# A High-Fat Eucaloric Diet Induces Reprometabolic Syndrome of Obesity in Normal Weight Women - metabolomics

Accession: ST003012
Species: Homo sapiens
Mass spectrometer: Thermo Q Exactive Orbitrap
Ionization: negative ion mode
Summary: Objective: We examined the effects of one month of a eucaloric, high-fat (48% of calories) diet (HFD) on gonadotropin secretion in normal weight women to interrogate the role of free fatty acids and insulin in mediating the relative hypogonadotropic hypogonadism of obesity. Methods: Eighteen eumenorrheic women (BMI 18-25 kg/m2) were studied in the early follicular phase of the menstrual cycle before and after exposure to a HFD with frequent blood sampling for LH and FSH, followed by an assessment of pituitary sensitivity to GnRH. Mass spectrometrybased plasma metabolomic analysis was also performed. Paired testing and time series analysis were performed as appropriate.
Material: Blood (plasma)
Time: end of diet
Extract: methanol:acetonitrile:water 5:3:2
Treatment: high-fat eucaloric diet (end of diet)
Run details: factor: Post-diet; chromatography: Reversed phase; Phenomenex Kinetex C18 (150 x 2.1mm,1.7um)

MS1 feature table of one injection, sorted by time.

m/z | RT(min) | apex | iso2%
885.551 | 2.76 | 5.7e4 | -
269.116 | 2.76 | 1.6e5 | -
296.127 | 2.76 | 1.0e5 | -
820.606 | 2.76 | 7.3e4 | -
405.304 | 2.76 | 6.9e4 | -
212.069 | 2.76 | 6.7e4 | -
112.998 | 2.76 | 6.5e4 | -
127.014 | 2.76 | 6.0e4 | -
842.585 | 2.77 | 7.1e4 | -
375.274 | 2.77 | 1.3e5 | -
465.359 | 2.77 | 6.4e4 | -
765.555 | 2.77 | 5.6e4 | -
571.513 | 2.78 | 1.5e5 | -
122.032 | 2.80 | 5.8e4 | -
517.390 | 2.80 | 5.2e4 | -
103.039 | 2.81 | 7.8e4 | -
214.084 | 2.81 | 6.6e4 | -
188.082 | 2.81 | 5.6e4 | -
201.906 | 2.81 | 1.3e5 | -
246.100 | 2.81 | 1.1e5 | -
231.089 | 2.81 | 7.9e4 | -
118.003 | 2.81 | 6.7e4 | -
185.070 | 2.81 | 6.5e4 | -
215.009 | 2.81 | 6.3e4 | -
206.068 | 2.81 | 5.9e4 | -
415.307 | 2.82 | 2.3e5 | -
139.050 | 2.82 | 1.7e5 | -
94.028 | 2.82 | 9.5e4 | -
143.070 | 2.82 | 8.4e4 | -
112.039 | 2.82 | 8.1e4 | -
128.024 | 2.82 | 7.4e4 | -
131.009 | 2.82 | 7.3e4 | -
671.297 | 2.82 | 6.6e4 | -
375.262 | 2.82 | 6.0e4 | -
178.061 | 2.82 | 2.8e5 | -
207.105 | 2.82 | 6.4e4 | -
213.097 | 2.82 | 5.7e4 | -
139.069 | 2.82 | 5.2e4 | -
375.314 | 2.83 | 1.0e5 | -
110.023 | 2.83 | 9.3e4 | -
186.041 | 2.83 | 7.9e4 | -
113.071 | 2.83 | 7.4e4 | -
92.013 | 2.83 | 7.0e4 | -
189.097 | 2.83 | 6.1e4 | -
332.138 | 2.84 | 9.0e4 | -
284.127 | 2.84 | 7.4e4 | -
212.057 | 2.84 | 7.2e4 | -
178.081 | 2.84 | 6.4e4 | -
536.381 | 2.84 | 1.2e5 | -
331.265 | 2.85 | 3.5e5 | -
160.934 | 2.85 | 1.7e5 | -
256.846 | 2.85 | 1.1e5 | -
161.913 | 2.85 | 1.0e5 | -
157.086 | 2.85 | 8.6e4 | -
108.046 | 2.85 | 6.1e4 | -
216.853 | 2.85 | 4.0e5 | -
184.915 | 2.85 | 8.2e4 | -
803.564 | 2.85 | 7.5e4 | -
144.019 | 2.86 | 5.3e4 | -
614.359 | 2.86 | 1.7e5 | -
669.299 | 2.86 | 9.6e4 | -
154.040 | 2.87 | 7.3e4 | -
166.061 | 2.88 | 2.0e5 | -
190.109 | 2.88 | 8.9e4 | -
227.068 | 2.88 | 8.8e4 | -
259.095 | 2.88 | 8.8e4 | -
192.088 | 2.88 | 8.5e4 | -
123.038 | 2.88 | 8.1e4 | -
319.143 | 2.88 | 7.8e4 | -
212.069 | 2.88 | 7.4e4 | -
140.939 | 2.88 | 6.4e4 | -
121.003 | 2.88 | 6.3e4 | -
116.923 | 2.88 | 3.1e5 | -
367.262 | 2.88 | 2.9e5 | -
253.217 | 2.88 | 2.3e5 | -
415.322 | 2.88 | 1.2e5 | -
215.093 | 2.88 | 1.1e5 | -
587.340 | 2.88 | 1.1e5 | -
389.344 | 2.88 | 8.7e4 | -
149.035 | 2.88 | 6.1e4 | -
127.014 | 2.88 | 5.9e4 | -
366.269 | 2.89 | 1.8e5 | -
852.572 | 2.89 | 1.6e5 | -
509.362 | 2.89 | 1.4e5 | -
135.038 | 2.89 | 9.2e4 | -
112.998 | 2.89 | 8.9e4 | -
101.034 | 2.89 | 8.6e4 | -
392.320 | 2.89 | 8.2e4 | -
168.077 | 2.89 | 6.9e4 | -
182.950 | 2.89 | 6.3e4 | -
139.014 | 2.89 | 5.9e4 | -
341.270 | 2.90 | 1.2e5 | -
256.132 | 2.90 | 7.1e4 | -
153.030 | 2.91 | 7.2e4 | -
687.579 | 2.92 | 2.8e5 | -
792.578 | 2.92 | 2.6e5 | -
579.358 | 2.92 | 2.4e5 | -
776.561 | 2.92 | 1.9e5 | -
804.576 | 2.92 | 1.4e5 | -
876.577 | 2.92 | 9.7e4 | -
671.297 | 2.92 | 8.3e4 | -
106.010 | 2.92 | 7.6e4 | -
611.330 | 2.92 | 3.8e5 | 25
593.373 | 2.92 | 3.8e5 | -
701.595 | 2.92 | 3.3e5 | -
329.288 | 2.92 | 3.1e5 | -
727.548 | 2.92 | 2.7e5 | -
716.525 | 2.92 | 2.5e5 | -
671.351 | 2.92 | 2.2e5 | -
743.544 | 2.92 | 2.1e5 | -
403.325 | 2.92 | 2.0e5 | -
751.549 | 2.92 | 2.0e5 | -
598.371 | 2.92 | 1.8e5 | -
785.671 | 2.92 | 1.5e5 | -
700.529 | 2.92 | 1.4e5 | -
535.406 | 2.92 | 1.4e5 | -
701.539 | 2.92 | 1.3e5 | -
867.593 | 2.92 | 1.2e5 | -
451.326 | 2.92 | 1.1e5 | -
613.385 | 2.92 | 1.1e5 | -
239.060 | 2.92 | 1.1e5 | -
474.388 | 2.92 | 1.1e5 | -
617.483 | 2.92 | 1.0e5 | -
97.328 | 2.92 | 1.0e5 | -
842.587 | 2.92 | 9.8e4 | -
293.180 | 2.92 | 9.8e4 | -
182.950 | 2.92 | 9.2e4 | -
201.957 | 2.92 | 8.6e4 | -
136.014 | 2.92 | 8.4e4 | -
447.349 | 2.93 | 2.1e5 | -
307.143 | 2.93 | 1.4e5 | -
281.127 | 2.93 | 1.2e5 | -
265.121 | 2.93 | 1.1e5 | -
253.096 | 2.93 | 1.0e5 | -
137.054 | 2.93 | 1.0e5 | -
235.074 | 2.93 | 9.7e4 | -
144.043 | 2.93 | 9.2e4 | -
238.110 | 2.93 | 9.2e4 | -
141.066 | 2.93 | 8.3e4 | -
228.108 | 2.93 | 8.2e4 | -
77.013 | 2.93 | 7.9e4 | -
99.924 | 2.94 | 3.7e5 | -
411.348 | 2.94 | 9.9e4 | -
109.003 | 2.94 | 9.2e4 | -
139.061 | 2.94 | 8.6e4 | -
133.944 | 2.94 | 6.8e4 | -
116.961 | 2.94 | 8.3e4 | -
162.041 | 2.94 | 7.1e4 | -
141.029 | 2.95 | 7.8e4 | -
861.551 | 2.95 | 1.2e5 | -
265.096 | 2.95 | 7.1e4 | -
277.096 | 2.95 | 6.6e4 | -
315.254 | 2.96 | 3.8e5 | -
729.626 | 2.96 | 3.7e5 | -
417.341 | 2.96 | 3.6e5 | -
807.604 | 2.96 | 3.2e5 | -
730.629 | 2.96 | 3.1e5 | -
180.033 | 2.96 | 2.9e5 | -
312.172 | 2.96 | 2.3e5 | -
663.506 | 2.96 | 1.7e5 | -
65.171 | 2.96 | 1.7e5 | -
117.931 | 2.96 | 1.5e5 | -
65.059 | 2.96 | 1.5e5 | -
495.318 | 2.96 | 1.4e5 | -
116.893 | 2.96 | 1.0e5 | -
367.358 | 2.96 | 8.1e4 | -
395.151 | 2.96 | 7.6e4 | -
320.271 | 2.97 | 1.7e5 | -
374.281 | 2.97 | 1.5e5 | -
240.089 | 2.97 | 1.5e5 | -
277.184 | 2.97 | 1.0e5 | -
221.104 | 2.97 | 6.4e4 | -
750.545 | 2.97 | 4.0e5 | -
744.555 | 2.97 | 2.3e5 | -
573.453 | 2.97 | 1.2e5 | -
473.364 | 2.97 | 1.2e5 | -
294.111 | 2.97 | 6.5e4 | -
559.471 | 2.98 | 2.9e5 | -
326.188 | 2.98 | 2.3e5 | -
835.623 | 2.98 | 7.8e4 | -
833.619 | 2.98 | 2.8e5 | -
756.645 | 2.98 | 2.1e5 | -
84.019 | 2.98 | 1.6e5 | -
521.334 | 2.98 | 1.4e5 | -
689.522 | 2.98 | 1.4e5 | -
91.002 | 2.98 | 1.3e5 | -
116.934 | 2.98 | 1.1e5 | -
67.950 | 2.98 | 8.8e4 | -
171.102 | 2.98 | 7.6e4 | -
72.992 | 2.99 | 1.5e5 | -
341.270 | 2.99 | 1.4e5 | -
194.049 | 2.99 | 1.3e5 | -
94.028 | 2.99 | 1.2e5 | -
363.252 | 2.99 | 3.2e5 | -
70.312 | 2.99 | 3.1e5 | -
67.950 | 2.99 | 2.9e5 | -
585.488 | 2.99 | 2.9e5 | -
317.225 | 2.99 | 1.6e5 | -
815.610 | 2.99 | 8.2e4 | -
127.014 | 2.99 | 7.2e4 | -
